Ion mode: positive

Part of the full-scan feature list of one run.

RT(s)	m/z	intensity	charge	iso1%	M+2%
43	800.798	2.0e1	-	-	-
43	696.848	1.9e1	-	-	-
43	255.942	8.3e1	-	-	-
43	450.899	6.6e1	-	-	-
43	557.852	6.3e1	-	-	-
43	481.855	6.0e1	-	-	-
43	645.845	5.9e1	-	-	-
43	496.902	5.3e1	-	-	-
43	869.821	5.2e1	-	-	-
43	482.856	4.9e1	-	-	-
43	583.892	4.7e1	-	-	-
43	870.813	4.4e1	1	84	79
43	675.819	4.3e1	-	-	-
43	582.890	4.2e1	-	-	-
43	529.866	3.8e1	-	-	-
43	263.929	3.8e1	-	-	-
43	783.807	3.2e1	-	-	-
43	453.899	3.1e1	-	-	-
43	368.879	3.0e1	-	-	-
43	501.885	2.7e1	-	-	-
43	729.851	2.7e1	-	-	-
43	130.017	2.6e1	-	-	-
43	569.834	2.4e1	-	-	-
43	705.788	2.3e1	-	-	-
43	539.889	2.3e1	-	-	-
43	267.929	2.1e1	-	-	-
43	730.833	1.9e1	-	-	-
44	269.949	8.4e1	-	-	-
44	296.943	7.9e1	-	-	-
44	441.869	7.7e1	-	-	-
44	256.944	7.0e1	-	-	-
44	215.917	6.8e1	-	-	-
44	556.858	6.0e1	-	-	-
44	100.026	5.1e1	-	-	-
44	558.850	4.5e1	-	-	-
44	787.811	3.8e1	-	-	-
44	726.867	3.5e1	-	-	-
44	105.002	3.5e1	-	-	-
44	784.816	3.4e1	-	-	-
44	330.849	3.2e1	-	-	-
44	637.809	2.7e1	-	-	-
44	483.854	5.0e1	-	-	-
44	367.876	3.6e1	-	-	-
44	152.038	2.8e1	-	-	-
44	568.845	2.6e1	-	-	-
47	207.894	8.5e1	-	-	-
47	976.470	8.1e1	-	-	-
48	636.651	7.7e1	-	-	-
48	1216.378	7.1e1	-	-	-
48	1047.459	5.9e1	-	-	-
50	167.022	7.4e1	-	-	-
50	446.755	8.4e1	-	-	-
50	484.706	7.7e1	-	-	-
50	350.773	4.2e1	-	-	-
50	116.035	3.0e1	-	-	-
51	120.066	5.7e1	-	-	-
51	223.972	4.6e1	-	-	-
51	608.799	4.0e1	-	-	-
51	312.824	2.6e1	-	-	-
51	524.829	2.5e1	-	-	-
52	134.052	6.5e1	-	-	-
52	293.144	3.0e1	-	-	-
52	176.892	2.6e1	-	-	-
52	118.086	4.8e1	-	-	-
53	564.217	6.6e1	-	-	-
53	221.032	2.0e1	-	-	-
55	265.014	7.9e1	-	-	-
55	149.066	3.5e1	-	-	-
55	1227.362	5.9e1	-	-	-
55	264.021	5.4e1	-	-	-
55	441.100	4.9e1	-	-	-
55	115.039	4.2e1	-	-	-
55	204.088	4.1e1	-	-	-
55	184.070	3.4e1	-	-	-
56	666.175	8.4e1	-	-	-
56	219.100	8.3e1	-	-	-
56	306.126	7.4e1	-	-	-
56	885.249	7.0e1	-	-	-
56	652.229	7.0e1	-	-	-
56	712.194	6.3e1	2	62	-
56	324.060	5.8e1	-	-	-
56	432.168	5.3e1	-	-	-
56	109.028	4.1e1	-	-	-
56	1009.298	3.9e1	-	-	-
56	308.092	3.6e1	-	-	-
56	631.149	3.1e1	-	-	-
56	157.011	2.4e1	-	-	-
56	279.047	8.2e1	-	-	-
56	673.169	6.0e1	-	-	-
56	448.172	5.6e1	-	-	-
56	337.086	5.4e1	-	-	-
56	175.113	5.4e1	-	-	-
56	708.225	4.3e1	-	-	-
56	697.219	3.5e1	-	-	-
56	106.049	2.9e1	-	-	-
57	381.649	7.5e1	-	-	-
57	381.546	6.2e1	-	-	-
57	576.100	5.8e1	1	42	-
57	396.035	4.7e1	-	-	-
57	134.045	5.7e1	-	-	-
57	837.118	4.1e1	-	-	-
58	1139.249	6.3e1	-	-	-
58	799.124	5.7e1	-	-	-
58	776.112	5.4e1	-	-	-
58	553.059	4.4e1	-	-	-
58	380.812	3.0e1	-	-	-
58	797.131	7.5e1	-	-	-
59	585.098	7.8e1	-	-	-
59	261.052	4.8e1	-	-	-
59	1239.209	4.5e1	-	-	-
59	366.105	4.9e1	-	-	-
59	625.065	4.6e1	-	-	-
59	607.087	4.4e1	-	-	-
59	125.025	3.0e1	-	-	-
59	113.024	2.5e1	-	-	-
59	143.036	2.4e1	-	-	-
60	169.014	6.7e1	-	-	-
60	227.015	5.8e1	-	-	-
60	965.178	4.3e1	-	-	-
60	174.890	3.3e1	-	-	-
60	501.030	3.1e1	-	-	-
60	995.051	2.2e1	-	-	-
60	897.071	2.8e1	-	-	-
60	222.939	1.8e1	-	-	-
61	134.048	4.3e1	-	-	-
61	518.002	2.9e1	-	-	-
61	775.130	1.9e1	-	-	-
62	519.005	4.2e1	-	-	-
62	707.229	2.9e1	-	-	-
62	531.065	2.5e1	-	-	-
62	278.038	1.9e1	-	-	-
62	265.017	4.1e1	-	-	-
62	805.187	3.6e1	-	-	-
62	145.051	2.2e1	-	-	-
63	499.120	3.7e1	-	-	-
63	435.012	2.3e1	-	-	-
63	261.045	3.6e1	-	-	-
64	275.996	4.2e1	-	-	-
64	495.016	3.4e1	-	-	-
64	397.039	3.0e1	-	-	-
64	463.063	3.2e1	-	-	-
64	495.022	3.0e1	-	-	-
64	494.005	2.6e1	-	-	-
65	348.066	2.1e1	-	-	-
65	335.062	2.0e1	-	-	-
66	134.045	3.1e1	-	-	-
66	189.039	2.4e1	-	-	-
66	264.023	3.2e1	-	-	-
66	205.955	2.9e1	-	-	-
67	157.010	3.2e1	-	-	-
68	123.044	2.9e1	-	-	-
68	277.974	5.9e1	-	-	-
69	322.967	3.4e1	-	-	-
69	305.140	1.8e1	-	-	-
70	205.950	1.9e1	-	-	-
72	139.037	3.1e1	-	-	-
73	325.041	6.1e1	-	-	-
73	363.001	4.6e1	-	-	-
73	165.054	3.3e1	-	-	-
73	264.018	1.9e1	-	-	-
74	230.988	3.7e1	-	-	-
74	127.038	2.7e1	-	-	-
75	383.079	5.8e1	-	-	-
75	150.061	2.0e1	-	-	-
75	396.034	2.7e1	-	-	-
75	393.984	1.9e1	-	-	-
76	589.067	3.4e1	-	-	-
78	277.104	6.2e1	-	-	-
78	275.992	2.5e1	-	-	-
79	101.022	2.2e1	-	-	-
79	460.207	5.7e1	-	-	-
79	152.057	4.8e1	-	-	-
79	101.025	2.0e1	-	-	-
80	217.130	8.2e1	-	-	-
80	308.095	4.3e1	-	-	-
80	161.094	7.8e1	-	-	-
80	136.062	7.7e1	-	-	-
80	146.093	6.5e1	-	-	-
80	695.135	4.5e1	-	-	-
80	115.042	4.2e1	-	-	-
80	112.050	3.6e1	-	-	-
80	356.160	2.6e1	-	-	-
81	185.009	8.2e1	-	-	-
81	124.040	5.7e1	-	-	-
81	365.104	5.4e1	-	-	-
81	437.972	3.3e1	-	-	-
81	189.039	2.4e1	-	-	-
81	391.977	2.0e1	-	-	-
82	185.007	8.1e1	-	-	-
82	230.993	5.1e1	-	-	-
82	111.006	2.6e1	-	-	-
82	141.958	2.3e1	-	-	-
82	263.014	6.2e1	-	-	-
82	215.017	4.6e1	-	-	-
82	141.965	1.8e1	-	-	-
84	420.961	2.0e1	-	-	-
84	435.963	1.9e1	-	-	-
85	104.053	4.0e1	-	-	-
86	189.041	2.9e1	-	-	-
86	134.049	2.0e1	-	-	-
86	141.021	2.3e1	-	-	-
86	431.954	2.1e1	-	-	-
87	419.960	5.1e1	-	-	-
87	308.095	2.5e1	-	-	-
88	392.980	2.0e1	-	-	-
88	141.956	1.9e1	-	-	-
89	461.973	2.7e1	-	-	-
89	185.011	1.9e1	-	-	-
89	449.971	8.7e1	-	-	-
89	462.980	7.0e1	1	30	-
89	261.056	4.0e1	-	-	-
90	141.018	8.1e1	-	-	-
90	450.985	6.7e1	1	36	45
90	222.060	6.3e1	-	-	-
90	228.050	4.9e1	-	-	-
90	405.979	4.7e1	-	-	-
90	187.023	3.1e1	-	-	-
90	588.054	2.0e1	-	-	-
90	175.022	4.6e1	-	-	-
90	442.982	4.1e1	-	-	-
90	247.128	3.3e1	-	-	-
90	189.122	2.7e1	-	-	-
90	436.992	2.0e1	-	-	-
90	431.950	2.0e1	-	-	-
91	148.060	5.9e1	-	-	-
91	407.026	5.8e1	-	-	-
91	230.989	8.8e1	-	-	-
91	439.988	6.8e1	-	-	-
91	147.031	6.2e1	-	-	-
91	175.026	5.4e1	-	-	-
91	391.979	5.0e1	-	-	-
91	261.060	4.1e1	-	-	-
91	682.907	2.1e1	-	-	-
92	673.182	8.3e1	-	-	-
92	409.020	4.2e1	1	20	-
92	568.133	3.0e1	-	-	-
92	263.955	3.0e1	-	-	-
92	338.087	4.1e1	-	-	-
92	674.196	2.2e1	-	-	-
93	287.980	2.0e1	-	-	-
93	229.154	5.0e1	-	-	-
93	451.991	1.9e1	-	-	-
93	335.941	1.9e1	-	-	-
94	348.067	4.1e1	-	-	-
97	158.961	2.4e1	-	-	-
98	211.966	2.1e1	-	-	-
98	256.131	2.8e1	-	-	-
99	228.968	3.9e1	-	-	-
99	124.047	2.1e1	-	-	-
100	128.954	1.9e1	-	-	-
101	229.158	1.9e1	-	-	-
101	261.060	2.4e1	-	-	-
103	130.969	2.4e1	-	-	-
104	113.965	2.4e1	-	-	-
104	524.201	2.4e1	-	-	-
106	166.061	4.4e1	-	-	-
106	128.955	2.3e1	-	-	-
107	121.065	2.6e1	-	-	-
108	130.969	2.0e1	-	-	-
109	141.960	4.3e1	-	-	-
109	313.571	3.4e1	-	-	-
109	190.072	1.8e1	-	-	-
110	816.282	5.6e1	-	-	-
110	158.962	3.5e1	-	-	-
110	169.012	2.0e1	-	-	-
111	229.156	7.6e1	-	-	-
111	113.035	7.3e1	-	-	-
112	261.055	3.8e1	-	-	-
112	290.982	3.3e1	-	-	-
113	524.195	4.8e1	1	31	-
113	119.050	8.4e1	-	-	-
113	666.072	6.4e1	-	-	-
113	189.957	4.6e1	-	-	-
113	219.133	3.6e1	-	-	-
113	471.048	3.2e1	-	-	-
113	668.075	1.9e1	-	-	-
114	166.058	8.0e1	1	19	-
114	538.125	6.1e1	-	-	-
114	152.057	6.1e1	-	-	-
114	298.565	4.7e1	-	-	-
114	213.980	3.5e1	-	-	-
114	148.051	3.5e1	-	-	-
114	308.581	2.1e1	-	-	-
114	289.971	8.3e1	-	-	-
114	814.252	3.1e1	-	-	-
114	309.090	1.9e1	-	-	-
115	241.156	6.2e1	-	-	-
115	113.965	3.7e1	-	-	-
115	189.121	2.2e1	-	-	-
116	169.017	5.1e1	-	-	-
116	170.043	4.5e1	-	-	-
116	233.148	2.8e1	-	-	-
119	121.065	3.2e1	-	-	-
119	260.161	4.7e1	-	-	-
119	128.950	2.4e1	-	-	-
120	137.068	2.7e1	-	-	-
120	247.130	3.0e1	-	-	-
120	311.116	2.3e1	-	-	-
121	158.959	3.3e1	-	-	-
121	130.968	2.8e1	-	-	-
122	116.071	3.3e1	-	-	-
123	385.259	2.8e1	-	-	-
123	133.106	8.7e1	-	-	-
125	113.966	3.0e1	-	-	-
127	184.061	4.2e1	-	-	-
128	334.161	7.3e1	-	-	-
128	113.963	3.3e1	-	-	-
129	241.156	2.4e1	-	-	-
130	130.967	3.7e1	-	-	-
131	478.109	3.6e1	-	-	-
131	141.961	4.1e1	-	-	-
132	481.111	5.1e1	-	-	-
132	568.142	5.7e1	-	-	-
132	203.082	3.0e1	-	-	-
134	130.969	3.7e1	-	-	-
134	189.123	1.8e1	-	-	-
135	269.114	3.9e1	-	-	-
136	491.203	2.1e1	-	-	-
136	206.103	1.9e1	-	-	-
136	160.077	3.6e1	-	-	-
136	358.207	2.5e1	-	-	-
136	239.103	2.2e1	-	-	-
137	538.123	7.0e1	1	39	-
140	189.123	6.4e1	-	-	-
141	128.953	4.1e1	-	-	-
141	286.141	3.6e1	-	-	-
142	374.109	4.2e1	-	-	-
142	314.184	3.9e1	-	-	-
142	179.051	3.7e1	-	-	-
142	275.107	1.8e1	-	-	-
143	271.078	5.8e1	-	-	-
143	141.960	4.4e1	-	-	-
144	217.155	5.8e1	-	-	-
144	350.095	1.9e1	-	-	-
145	321.095	3.6e1	-	-	-
146	328.200	4.5e1	-	-	-
146	305.122	8.4e1	-	-	-
147	169.051	4.1e1	-	-	-
147	375.188	2.2e1	-	-	-
147	215.140	2.3e1	-	-	-
148	322.091	2.1e1	-	-	-
150	130.967	4.7e1	-	-	-
150	338.105	3.3e1	-	-	-
150	116.070	2.1e1	-	-	-
151	141.962	3.7e1	-	-	-
153	215.137	1.9e1	-	-	-
153	149.059	7.4e1	1	14	-
153	103.054	5.5e1	-	-	-
153	107.050	3.3e1	-	-	-
155	137.062	6.1e1	-	-	-
155	344.087	4.3e1	-	-	-
155	141.958	3.4e1	-	-	-
155	395.129	3.2e1	-	-	-
155	348.178	2.0e1	-	-	-
156	745.366	4.0e1	-	-	-
157	338.105	5.7e1	-	-	-
157	130.969	4.1e1	-	-	-
158	332.184	2.1e1	-	-	-
158	317.181	3.3e1	-	-	-
159	169.053	2.1e1	-	-	-
159	203.141	7.0e1	-	-	-
159	155.033	5.7e1	-	-	-
159	227.101	3.7e1	-	-	-
159	157.133	1.8e1	-	-	-
160	382.169	4.9e1	-	-	-
160	217.105	4.9e1	-	-	-
160	261.043	4.4e1	-	-	-
160	171.068	2.8e1	-	-	-
161	165.058	2.5e1	-	-	-
161	123.045	2.1e1	-	-	-
162	221.122	6.3e1	-	-	-
163	422.163	7.9e1	1	24	-
164	173.128	3.7e1	-	-	-
164	319.135	2.3e1	-	-	-
164	505.207	1.8e1	-	-	-
165	279.131	5.4e1	-	-	-
165	132.101	1.8e1	-	-	-
166	309.093	2.0e1	-	-	-
167	128.952	3.7e1	-	-	-
167	158.083	1.8e1	-	-	-
167	158.962	7.3e1	1	11	-
167	405.156	3.5e1	-	-	-
167	141.958	3.2e1	-	-	-
168	516.239	2.9e1	-	-	-
168	422.151	2.6e1	-	-	-
169	156.065	2.2e1	-	-	-
169	111.022	2.5e1	-	-	-
170	346.193	2.3e1	-	-	-
174	363.162	8.7e1	1	8	-
175	231.171	6.9e1	-	-	-
175	229.157	3.3e1	-	-	-
176	247.129	3.1e1	-	-	-
176	342.214	6.8e1	-	-	-
176	130.967	4.5e1	-	-	-
176	335.110	4.3e1	-	-	-
178	332.221	4.8e1	-	-	-
178	141.958	2.9e1	-	-	-
179	235.061	1.8e1	-	-	-
181	146.060	3.3e1	-	-	-
182	186.958	1.9e1	-	-	-
